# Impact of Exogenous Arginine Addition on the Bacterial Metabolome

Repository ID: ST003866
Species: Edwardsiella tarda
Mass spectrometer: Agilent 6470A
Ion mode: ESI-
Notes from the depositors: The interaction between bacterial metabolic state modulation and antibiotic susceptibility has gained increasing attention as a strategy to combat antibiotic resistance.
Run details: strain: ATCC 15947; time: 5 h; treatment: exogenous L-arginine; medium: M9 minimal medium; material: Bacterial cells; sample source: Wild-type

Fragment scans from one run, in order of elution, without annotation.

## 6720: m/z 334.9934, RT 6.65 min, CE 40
   Product m/z         Int. %
=============================
       100.932             11
       115.919             30
       116.994              7
       130.943             37
       154.992              8
       170.987              8
       178.991             14
       210.998             10
       216.989             15
       218.271             22
       218.987              9
       223.112              8
       226.992             14
       228.989             37
       244.983             12
       246.999             12
       264.989             14
       266.985             58
       274.992             20
       294.977             59
       314.985             91
       334.991            100

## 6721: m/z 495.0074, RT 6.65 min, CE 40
   Product m/z         Int. %
=============================
       112.985             25
       219.774            100
       238.993             25
       252.989             34
       264.989             28
       267.233             23
       271.000             29
       290.951             26
       290.986             22
       302.987             49
       311.010             24
       326.984             28
       340.985             23
       344.943             25
       370.995             30
       374.987             30
       390.997             23
       394.995             53
       414.981             79
       434.992             48
       454.995             58
       475.000             63

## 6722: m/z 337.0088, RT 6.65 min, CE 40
   Product m/z         Int. %
=============================
        92.995             12
       116.994             14
       154.992             10
       172.886              9
       200.881             15
       202.992             10
       204.989              9
       220.984              9
       223.135              8
       228.988             27
       240.988             18
       248.995             19
       252.989              8
       256.981             21
       266.986             41
       268.870              9
       268.982             24
       270.982             10
       276.987             44
       288.992             12
       296.996             54
       316.979            100

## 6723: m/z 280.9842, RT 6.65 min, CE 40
   Product m/z         Int. %
=============================
        96.959             10
       116.995              9
       128.995              4
       130.991              4
       144.990              3
       164.995              3
       166.992              9
       173.001              3
       190.992              3
       194.986              5
       200.995              7
       204.989             14
       212.996              4
       213.149              5
       214.991              5
       216.989              9
       221.001              7
       232.982             15
       240.988             66
       252.987              8
       260.999             36
       280.984            100

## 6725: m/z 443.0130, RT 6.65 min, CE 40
   Product m/z         Int. %
=============================
        68.995             20
       102.956             71
       112.984             29
       224.850             20
       238.932             25
       238.992             17
       240.989             21
       266.987             34
       268.982             19
       274.991             20
       276.989             24
       290.986             25
       314.984             74
       316.985             21
       334.995             24
       342.977             73
       352.984             16
       354.990             34
       362.985             81
       382.988             79
       402.978            100
       422.992             90

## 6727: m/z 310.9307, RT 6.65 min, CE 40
   Product m/z         Int. %
=============================
       118.965             10
       121.028              5
       146.960             56
       151.075              2
       152.081              4
       153.087              3
       174.955            100
       178.992              4
       202.993              7
       204.989              4
       210.158              7
       216.989              4
       219.955              6
       222.999              6
       230.987              4
       240.987              7
       242.944              6
       244.985              4
       250.993             10
       262.992              3
       271.001             10
       290.984             32

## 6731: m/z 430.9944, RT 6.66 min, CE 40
   Product m/z         Int. %
=============================
        78.958             17
        92.994             11
       158.978             13
       220.049             31
       240.989             10
       246.999             12
       252.988             10
       264.991             19
       266.984             13
       276.989             11
       278.986             14
       302.985             35
       306.983             13
       314.987             18
       330.985             22
       340.981             23
       342.984             17
       350.985             48
       370.991             39
       390.980             65
       410.988             58
       430.996            100

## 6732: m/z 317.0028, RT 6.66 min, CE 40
   Product m/z         Int. %
=============================
       112.985            100
       180.972              9
       228.988              5
       248.961              2
       256.982              6
       266.985              4
       276.988              6
       296.997              7

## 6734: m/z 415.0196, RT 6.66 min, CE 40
   Product m/z         Int. %
=============================
        68.995             21
        92.995             22
       219.052             71
       240.988             53
       259.000             25
       264.990             22
       266.987             30
       268.984             39
       278.987             37
       286.995             33
       288.990             28
       290.982             49
       306.979             48
       310.990             21
       314.984             81
       326.986             80
       328.983             63
       334.989             64
       346.993             30
       354.980             91
       374.988            100
       394.996             94

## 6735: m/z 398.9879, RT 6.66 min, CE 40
   Product m/z         Int. %
=============================
       194.924             16
       218.797             30
       240.990             14
       252.989             29
       264.991             14
       266.987             17
       268.984             16
       270.998             20
       272.996             14
       288.991             15
       290.984             71
       298.994             18
       302.988             16
       309.985             17
       310.993             15
       318.979             65
       328.985             14
       330.985             17
       331.151             28
       338.984             94
       358.991             80
       378.982            100

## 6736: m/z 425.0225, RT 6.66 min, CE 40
   Product m/z         Int. %
=============================
        68.994             16
        92.994             14
       112.984             16
       218.785             18
       240.989             13
       268.983             18
       276.989             25
       278.986             19
       288.990             19
       290.985             34
       296.994             19
       304.984             15
       314.987             19
       316.988             19
       318.982             19
       324.987             35
       336.989             12
       344.992             30
       364.981            100
       376.983             13
       384.985             56
       404.983             71

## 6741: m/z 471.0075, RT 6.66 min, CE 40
   Product m/z         Int. %
=============================
        68.995             40
       100.932             26
       115.920             40
       130.943             62
       228.988             22
       240.988             41
       276.989             22
       306.980             24
       314.987             46
       324.992             30
       326.985             31
       340.985             39
       342.984             44
       350.989             53
       362.993             40
       364.984             33
       366.982             25
       370.992             48
       390.982            100
       410.988             69
       430.996             59
       450.996             94

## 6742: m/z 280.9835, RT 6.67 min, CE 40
   Product m/z         Int. %
=============================
        96.959             17
       116.995             10
       130.992              8
       164.995              6
       166.991             11
       173.002              4
       190.992              6
       194.987              9
       197.002              5
       200.996              8
       204.988             20
       210.999              4
       212.997              6
       213.149              5
       214.993              5
       216.989             10
       219.276             13
       221.003             13
       232.982             23
       240.988            100
       252.988             13
       261.000             54

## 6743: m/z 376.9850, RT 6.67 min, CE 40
   Product m/z         Int. %
=============================
        92.995             22
       104.953             21
       151.076             29
       152.083             20
       209.153             28
       240.988             41
       266.987             18
       268.985             40
       276.987             33
       284.974             24
       288.988             33
       290.984             42
       292.983             49
       296.997             37
       308.995             22
       309.172             20
       313.143             38
       316.988             53
       331.153            100
       336.991             57
       356.986             68
       358.993             33

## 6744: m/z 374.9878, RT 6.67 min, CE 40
   Product m/z         Int. %
=============================
        68.995             11
       102.956             36
       112.984              9
       219.933             15
       226.993             10
       228.989             13
       240.989             19
       247.000              7
       264.987             13
       266.984             21
       268.982             13
       274.994             14
       278.987              8
       286.995              9
       288.990              8
       306.979             18
       314.984             64
       326.988             10
       334.990             44
       354.987             64
       359.013              8
       374.988            100

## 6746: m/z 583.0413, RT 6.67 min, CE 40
   Product m/z         Int. %
=============================
       146.960             48
       174.955            100
       220.195             27
       220.221             12
       242.943             43
       288.990             15
       290.987              8
       302.987              9
       308.994             10
       310.931             23
       326.988              8
       338.985             45
       340.985              8
       350.987              9
       352.985             16
       358.992             40
       378.999             36
       399.005             29
       419.013             20
       502.997              8
       522.991              7
       563.011             12

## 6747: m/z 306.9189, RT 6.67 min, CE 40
   Product m/z         Int. %
=============================
        92.995              8
        96.959              6
       102.956            100
       112.985             11
       116.995              9
       142.992              4
       170.944              4
       190.992             10
       195.139              8
       202.993              5
       210.998              6
       216.989             19
       218.987             10
       226.991             18
       238.992             18
       239.129              4
       240.988             22
       247.001             17
       259.000              5
       266.984             91
       278.985             15
       286.990             40

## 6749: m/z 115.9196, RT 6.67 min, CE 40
   Product m/z         Int. %
=============================
        99.925             44
       100.925              1
       115.920            100

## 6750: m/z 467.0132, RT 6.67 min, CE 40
   Product m/z         Int. %
=============================
        68.995             28
       216.989             24
       218.955            100
       252.991             34
       266.986             23
       269.212             20
       270.998             25
       278.986             25
       290.986             44
       298.992             36
       302.984             80
       322.991             60
       338.986             54
       340.987             44
       342.999             21
       358.991             27
       363.002             20
       366.980             26
       386.987             73
       406.988             54
       426.980             71
       446.988             76

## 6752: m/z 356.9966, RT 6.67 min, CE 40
   Product m/z         Int. %
=============================
        68.995              6
        92.995             10
       116.995             18
       202.992              7
       204.989              7
       218.959             13
       218.986             19
       228.988              8
       240.988             29
       248.996              6
       250.994              5
       252.989             10
       266.986             57
       268.982             31
       276.987             32
       288.988             26
       290.985             16
       296.996             37
       308.997             13
       316.980            100
       328.986             10
       336.988             75

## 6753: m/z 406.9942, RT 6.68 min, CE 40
   Product m/z         Int. %
=============================
        78.958             16
        92.995             15
       152.995             25
       204.988             13
       240.989             15
       252.989             21
       258.999             11
       276.990             17
       286.992             12
       290.984             27
       300.987             12
       302.983             10
       306.995             10
       316.983             18
       318.978             24
       326.984             65
       338.987             21
       340.983             17
       346.990             65
       366.979             87
       386.988             62
       406.994            100

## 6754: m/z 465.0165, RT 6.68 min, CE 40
   Product m/z         Int. %
=============================
        78.958              7
        90.933              5
       240.990              5
       252.988              9
       267.197             17
       267.233              8
       268.200              6
       288.990              6
       290.988              8
       295.264             27
       296.268            100
       297.270             18
       300.992              8
       318.981              5
       320.997              7
       340.986              6
       356.984              5
       364.985             12
       384.993              8
       404.982             11
       424.987             11
       444.993              9

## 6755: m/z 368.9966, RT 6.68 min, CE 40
   Product m/z         Int. %
=============================
        92.995             10
       164.927             23
       216.989             21
       221.211             15
       232.984             11
       240.989             15
       252.988             25
       254.986             11
       264.990             15
       268.985             14
       278.988             12
       280.981             20
       282.983             11
       288.987             35
       300.987             20
       302.988             11
       304.985             11
       308.996             27
       320.996             12
       328.981            100
       340.987             14
       348.988             82

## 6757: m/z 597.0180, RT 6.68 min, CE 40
   Product m/z         Int. %
=============================
       216.989             35
       220.068             97
       220.095             71
       283.001             34
       312.992             88
       314.985             59
       326.989             70
       332.997            100
       342.987             31
       346.995             43
       352.999             90
       364.986             92
       373.008             87
       384.990             42
       387.000             31
       392.979             71
       412.986             49
       433.034             41
       436.990             37
       577.016             55
       593.298             34
       597.025             78

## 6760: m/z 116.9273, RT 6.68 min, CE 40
   Product m/z         Int. %
=============================
        99.925             17
       100.925              2
       116.928            100

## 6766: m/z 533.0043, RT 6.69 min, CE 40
   Product m/z         Int. %
=============================
       252.988             32
       288.989             92
       290.987             44
       295.264             47
       296.267            100
       302.987             54
       308.996             85
       329.001             71
       338.989             32
       340.983             66
       349.011             38
       369.015             59
       372.991             30
       388.980             35
       412.988             31
       432.993             47
       452.993             48
       464.287             48
       472.994             34
       493.002             42
       513.008             55
       533.002             89

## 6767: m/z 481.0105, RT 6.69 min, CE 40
   Product m/z         Int. %
=============================
        92.994             32
       240.989             41
       252.989             44
       253.218             71
       264.989             41
       272.997             33
       276.987             84
       278.986             28
       288.990             32
       290.985             46
       296.995             67
       306.981             29
       312.990             37
       314.988             52
       317.001             56
       352.987             35
       364.986             34
       380.987             66
       400.984             85
       420.993             60
       440.983            100
       460.996             78

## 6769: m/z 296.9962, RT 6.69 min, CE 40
   Product m/z         Int. %
=============================
        68.995              3
        92.927              5
       102.955              3
       116.995              4
       132.980              3
       140.994              4
       160.974              3
       178.991              6
       179.935              4
       180.988              4
       190.992              9
       209.001              4
       226.992              4
       228.988             41
       230.985              3
       236.995              4
       240.988              3
       248.996             18
       256.983             51
       268.984              3
       276.989             46
       296.996            100

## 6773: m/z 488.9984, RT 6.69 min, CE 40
   Product m/z         Int. %
=============================
       112.985             14
       148.956             18
       264.990             15
       276.989             14
       284.933             14
       300.990             15
       302.985             18
       312.991             15
       314.988             32
       320.995             14
       340.983             17
       352.854             21
       352.984             20
       380.982             17
       382.997             14
       388.981             45
       400.985             17
       408.986             28
       428.986             47
       448.988             49
       469.004             37
       488.996            100

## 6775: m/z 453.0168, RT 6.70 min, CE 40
   Product m/z         Int. %
=============================
       112.984            100
       180.972             19
       217.766             18
       240.989              4
       248.960             36
       256.983              3
       276.990              5
       278.984              4
       285.207              6
       296.995              4
       306.978              4
       324.992              6
       326.986              4
       328.981              8
       344.993              4
       348.992              3
       352.987              6
       364.984              6
       372.989              8
       392.978             13
       412.984             11
       432.999             10

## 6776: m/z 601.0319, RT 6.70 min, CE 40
   Product m/z         Int. %
=============================
        51.976             14
        57.049             13
        84.953             13
       112.985             14
       178.130             13
       181.146             17
       192.929             12
       296.267             15
       326.986             54
       376.981            100
       396.991             54
       416.995             48
       437.003             42
       457.009             24
       477.025             16
       500.998             18
       601.030             40

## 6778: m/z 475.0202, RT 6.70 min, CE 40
   Product m/z         Int. %
=============================
       220.049            100
       252.989             21
       270.999             23
       286.992             29
       288.989             27
       290.984             21
       302.986             30
       326.987             44
       328.984             27
       340.984             34
       346.993             33
       350.987             30
       354.981             32
       364.984             28
       366.983             36
       368.980             31
       370.991             24
       374.985             89
       394.994             68
       414.981             97
       434.991             98
       454.998             98

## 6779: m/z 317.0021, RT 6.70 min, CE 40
   Product m/z         Int. %
=============================
       112.984            100
       180.972              9
       218.117              3
       228.987              3
       248.960              3
       256.982              4
       266.986              5
       276.988              5
       296.996              6

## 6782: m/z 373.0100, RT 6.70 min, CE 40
   Product m/z         Int. %
=============================
       146.960             11
       174.956             16
       208.977             16
       216.988             29
       219.213             34
       225.006             27
       228.988             37
       248.996             23
       264.989             53
       266.987             59
       276.990             12
       284.995             21
       286.994             14
       292.983             41
       302.987             20
       304.914             14
       304.980             25
       312.988             54
       324.992             13
       332.995             66
       352.981            100
       357.014             45

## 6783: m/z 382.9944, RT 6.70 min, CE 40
   Product m/z         Int. %
=============================
       110.975             15
       116.995             12
       217.889             18
       217.916             34
       226.992             16
       228.988             20
       238.993             13
       256.985             19
       262.993             13
       266.985             29
       272.997             13
       274.995             15
       278.987             13
       283.000             15
       302.983             60
       314.986             39
       316.985             14
       322.990             60
       334.994             14
       342.981             55
       362.988             58
       382.990            100

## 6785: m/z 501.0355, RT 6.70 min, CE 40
   Product m/z         Int. %
=============================
        68.995             27
       217.913            100
       217.940             49
       240.990             37
       276.987             73
       288.991             30
       290.987             78
       296.994             83
       317.001             50
       324.991             28
       328.984             42
       337.008             63
       356.974             30
       357.015             44
       360.991             41
       376.985             46
       396.989             36
       400.990             55
       420.992             48
       440.985             61
       460.996             56
       481.007             58

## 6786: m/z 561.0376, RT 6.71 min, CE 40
   Product m/z         Int. %
=============================
        68.994             51
       112.984             51
       288.990            100
       302.988             51
       308.995             70
       326.986             59
       336.990             72
       338.986             44
       340.981             46
       352.985             41
       356.997             85
       376.994             97
       392.989             55
       397.002             91
       412.985             48
       417.000             68
       437.006             45
       440.988             47
       460.996             42
       481.005             56
       521.002             43
       541.011             53

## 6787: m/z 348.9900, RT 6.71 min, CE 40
   Product m/z         Int. %
=============================
        68.995              4
        92.994              4
       161.000              4
       202.992              6
       214.994              3
       216.989              8
       232.982              4
       237.128              8
       238.992              6
       240.988             22
       252.989              7
       260.995              5
       268.982             20
       272.997              4
       278.987             10
       280.986              8
       282.981              9
       288.988             33
       300.991              9
       308.996             24
       328.980             78
       348.987            100

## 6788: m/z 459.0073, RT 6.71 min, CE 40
   Product m/z         Int. %
=============================
        68.995             16
       218.046            100
       226.993             16
       264.990             39
       271.000             15
       292.985             17
       302.987             45
       312.991             16
       314.985             18
       330.982             21
       334.996             15
       338.989             43
       350.989             37
       352.984             38
       354.982             35
       358.991             50
       370.988             17
       378.990             40
       390.984             20
       398.988             60
       418.986             51
       438.989             68

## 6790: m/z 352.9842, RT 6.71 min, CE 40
   Product m/z         Int. %
=============================
        96.959             11
       102.948             10
       146.938              7
       148.956              8
       178.993              6
       204.989              5
       216.943              6
       216.989             20
       217.854             24
       226.992              6
       228.989             10
       248.996              7
       264.989             27
       266.986             39
       272.998              5
       284.998             11
       292.981             20
       302.987             10
       304.986              9
       312.987             26
       332.984             35
       352.980            100

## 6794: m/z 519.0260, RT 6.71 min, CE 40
   Product m/z         Int. %
=============================
        78.958             28
       107.035             11
       110.974             10
       134.046            100
       226.992             11
       248.097             16
       264.989             20
       302.987             16
       314.986             77
       328.982             23
       334.991             56
       350.986             16
       352.985             11
       354.999             39
       375.002             39
       378.979             16
       395.013             12
       418.990             20
       438.994             26
       458.995             25
       478.996             23
       499.001             22

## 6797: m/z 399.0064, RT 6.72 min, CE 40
   Product m/z         Int. %
=============================
        78.958             14
        92.928             17
       171.139             20
       194.924             16
       210.999             15
       219.250             36
       250.993             16
       252.988             22
       264.987             14
       268.984             15
       288.991             19
       290.985             76
       298.994             19
       302.986             18
       309.985             19
       314.988             15
       318.977             60
       330.985             19
       338.983             86
       350.988             16
       358.991             81
       378.981            100

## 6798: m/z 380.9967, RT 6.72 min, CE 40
   Product m/z         Int. %
=============================
        78.958             10
       116.995              8
       178.992              8
       216.989             11
       228.989             14
       233.003              8
       244.985             10
       252.987             21
       264.988             17
       266.986             20
       272.996             12
       280.984             13
       290.986             37
       292.986             10
       294.982             14
       300.989             38
       312.993             11
       314.989             10
       316.984              8
       320.996             34
       340.981            100
       360.988             65

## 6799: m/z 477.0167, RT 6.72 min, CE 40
   Product m/z         Int. %
=============================
       240.989             25
       252.988             25
       264.990             45
       288.991             36
       290.986             31
       292.986             25
       300.991             35
       302.986             49
       326.988             52
       330.984             42
       336.990             26
       340.986             27
       348.991             26
       350.988             44
       356.997             32
       368.981             23
       376.981            100
       388.983             29
       396.992             68
       416.986             82
       436.991             94
       456.997             87

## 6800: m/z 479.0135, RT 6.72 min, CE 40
   Product m/z         Int. %
=============================
        68.994             16
       138.909             17
       206.897             58
       219.201            100
       240.989             22
       264.990             27
       274.884             52
       276.987             16
       288.990             25
       302.985             29
       314.987             38
       338.989             18
       350.988             42
       352.981             22
       358.987             18
       374.999             18
       378.986             35
       390.989             22
       398.991             36
       418.979             63
       438.991             47
       458.997             55

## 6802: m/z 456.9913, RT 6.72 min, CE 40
   Product m/z         Int. %
=============================
        78.958             28
       224.849             14
       240.989             13
       266.985             16
       270.215             15
       287.223             22
       288.226             80
       288.989             16
       290.987             28
       300.991             19
       302.987             22
       316.985             15
       326.988             32
       332.998             15
       350.987             14
       356.997             23
       368.987             14
       376.983             62
       396.988             56
       416.987             61
       436.991             42
       456.993            100

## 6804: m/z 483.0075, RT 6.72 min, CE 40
   Product m/z         Int. %
=============================
       218.979             23
       219.006             48
       240.990             21
       252.990             16
       258.999             27
       288.989             21
       290.984             42
       299.011             24
       318.981             26
       326.988             24
       328.984             18
       338.988             28
       354.983             16
       358.991             21
       362.987             27
       378.994             28
       382.993             19
       402.981             50
       422.989             41
       442.989             36
       462.996             45
       483.004            100

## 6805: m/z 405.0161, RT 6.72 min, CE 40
   Product m/z         Int. %
=============================
        68.995             14
       200.880             23
       216.989             14
       240.988             38
       252.989             12
       254.987             18
       260.995             28
       266.986             17
       276.987             32
       278.984             26
       281.003             28
       288.987             12
       290.987             18
       296.995             25
       304.986             21
       314.988             16
       316.985             19
       318.982             15
       324.990             48
       344.990             41
       364.981            100
       384.988             86

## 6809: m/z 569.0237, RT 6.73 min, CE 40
   Product m/z         Int. %
=============================
        78.958             11
       116.928             12
       154.992             11
       288.989             11
       314.986             24
       316.988             11
       354.981             12
       364.982            100
       378.979              9
       384.986             48
       388.988              9
       400.987             20
       402.992             14
       404.994             46
       425.002             36
       428.978             11
       445.008             18
       448.988             21
       488.998             13
       508.995             15
       529.007             21
       549.001             18

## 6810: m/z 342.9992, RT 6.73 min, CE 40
   Product m/z         Int. %
=============================
       138.909             25
       142.992             10
       156.920             14
       178.902             10
       192.989             10
       206.897             67
       214.992             11
       216.988             27
       228.988             15
       234.999             11
       252.990             19
       254.987             14
       256.984             15
       262.992             26
       266.987             13
       274.885             27
       274.994             11
       282.981             31
       283.005             14
       302.983            100
       314.988             14
       322.992             99

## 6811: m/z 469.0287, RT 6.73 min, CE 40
   Product m/z         Int. %
=============================
       112.984             35
       217.795            100
       217.822             69
       264.989             82
       266.986             35
       278.986             43
       284.996             49
       302.986             51
       305.001             56
       314.989             43
       316.984             34
       320.995             28
       325.012             31
       328.983             30
       340.985             39
       342.980             28
       348.993             42
       368.996             31
       388.981             78
       408.993             89
       428.989             73
       448.987             86

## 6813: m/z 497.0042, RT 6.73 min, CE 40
   Product m/z         Int. %
=============================
       218.239             39
       218.279             39
       221.154             66
       236.106             68
       264.989             46
       269.211             50
       293.175             28
       302.985             38
       312.990             29
       320.994             26
       332.998             35
       340.982             35
       352.989             30
       361.162             55
       376.986             53
       388.987             26
       390.985             37
       416.989             58
       436.994             43
       456.998             44
       477.000             45
       497.003            100

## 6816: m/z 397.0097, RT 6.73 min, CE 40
   Product m/z         Int. %
=============================
        68.994             19
        90.932             45
       112.984             21
       146.922             35
       192.928             38
       221.282             18
       228.988             14
       240.988             44
       252.989             20
       268.984             26
       272.996             18
       288.987             32
       290.985             88
       296.994             27
       306.981             18
       308.996             24
       316.988             34
       326.987             18
       328.982             40
       336.988             46
       356.982             87
       376.983            100

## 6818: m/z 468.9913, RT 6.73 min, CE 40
   Product m/z         Int. %
=============================
       112.984             22
       228.989             16
       264.988             54
       266.986             19
       278.987             25
       284.996             34
       300.991             26
       302.987             20
       305.003             39
       314.987             18
       325.007             20
       340.985             25
       342.983             28
       344.976             18
       348.991             19
       364.986             29
       368.987             27
       388.989             58
       408.994             34
       428.982             61
       448.993             53
       468.996            100

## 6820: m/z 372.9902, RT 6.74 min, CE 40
   Product m/z         Int. %
=============================
       174.955              8
       216.988             15
       218.947             18
       225.006             11
       226.991              8
       228.988             25
       240.988              9
       248.995             14
       264.989             34
       266.986             43
       269.002              9
       284.996             11
       292.981             22
       302.986             13
       304.984             12
       306.981              8
       312.988             31
       324.990              8
       332.996             35
       352.981             63
       357.014             21
       372.990            100

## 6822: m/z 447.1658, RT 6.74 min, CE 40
   Product m/z         Int. %
=============================
       115.920             12
       116.994              6
       130.943              8
       146.960             42
       174.955            100
       228.989              6
       242.943             44
       252.989              6
       288.991              6
       290.983             14
       298.991             11
       302.986             10
       318.982              8
       322.992             10
       326.989             12
       338.984             15
       340.981             17
       346.991              9
       366.981             14
       386.988             17
       406.993             17
       426.983             22

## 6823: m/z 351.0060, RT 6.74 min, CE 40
   Product m/z         Int. %
=============================
       116.994             13
       178.991             17
       214.992             18
       216.989             29
       218.061             40
       218.088             19
       220.146             11
       221.154             27
       236.105             17
       240.989             18
       242.986             12
       244.983             20
       250.993             13
       262.993             14
       264.990             19
       266.984             15
       270.998             15
       282.980             11
       290.984            100
       302.985             40
       310.993             65
       330.982             67

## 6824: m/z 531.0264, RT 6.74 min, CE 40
   Product m/z         Int. %
=============================
       185.021              4
       218.051              9
       218.089              7
       290.987              4
       295.226              5
       295.264            100
       302.987              4
       314.988              4
       322.993              5
       326.988              8
       346.990             12
       362.987              4
       364.987              7
       366.995              6
       387.003              5
       410.991              6
       430.984              5
       450.989              4
       463.283             38
       471.001              8
       491.002              7
       511.004              5

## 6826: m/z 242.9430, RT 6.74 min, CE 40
   Product m/z         Int. %
=============================
        92.995              2
       118.965             19
       146.960             79
       160.976              3
       174.955            100
       181.159             15
       194.986              2
       202.991              5
       219.121              2
       219.148              4
       223.000              5
       225.149             23

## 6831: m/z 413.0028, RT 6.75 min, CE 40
   Product m/z         Int. %
=============================
       178.992             12
       218.841             45
       228.988             16
       240.989             26
       264.987             26
       266.986             16
       276.990             27
       278.986             21
       288.990             14
       292.985             21
       296.995             13
       302.987             25
       304.983             17
       306.979             36
       312.987             32
       324.991             21
       326.987             15
       332.994             35
       352.981            100
       364.985             17
       372.987             79
       392.983             75

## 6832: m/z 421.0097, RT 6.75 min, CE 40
   Product m/z         Int. %
=============================
        78.958             31
       148.956             26
       152.995             55
       216.989             12
       217.963             52
       217.989             14
       253.217            100
       264.988             33
       266.985             25
       284.930             12
       290.986             17
       292.985             21
       300.987             24
       312.988             25
       314.982             28
       316.985             19
       320.996             31
       340.980             64
       352.988             24
       360.995             39
       380.983             47
       400.981             48

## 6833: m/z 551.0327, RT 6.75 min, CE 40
   Product m/z         Int. %
=============================
        68.994             18
       116.995             21
       219.886             79
       276.989             34
       290.986             24
       296.995             17
       326.985            100
       340.982             33
       346.991             86
       366.997             92
       376.985             22
       387.003             61
       390.985             22
       402.995             20
       407.012             42
       410.985             20
       427.015             26
       450.990             24
       471.002             37
       490.990             20
       511.003             37
       531.009             39

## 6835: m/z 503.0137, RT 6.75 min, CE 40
   Product m/z         Int. %
=============================
        92.994             43
       154.991             33
       216.988             30
       218.219             80
       218.227             79
       224.847             32
       226.992             37
       267.233             69
       290.987             66
       312.993             38
       326.987             89
       334.993             30
       338.989             50
       354.981             48
       358.992             34
       376.986             39
       378.988             42
       402.987             79
       422.994             65
       442.989             67
       463.001             94
       482.988            100
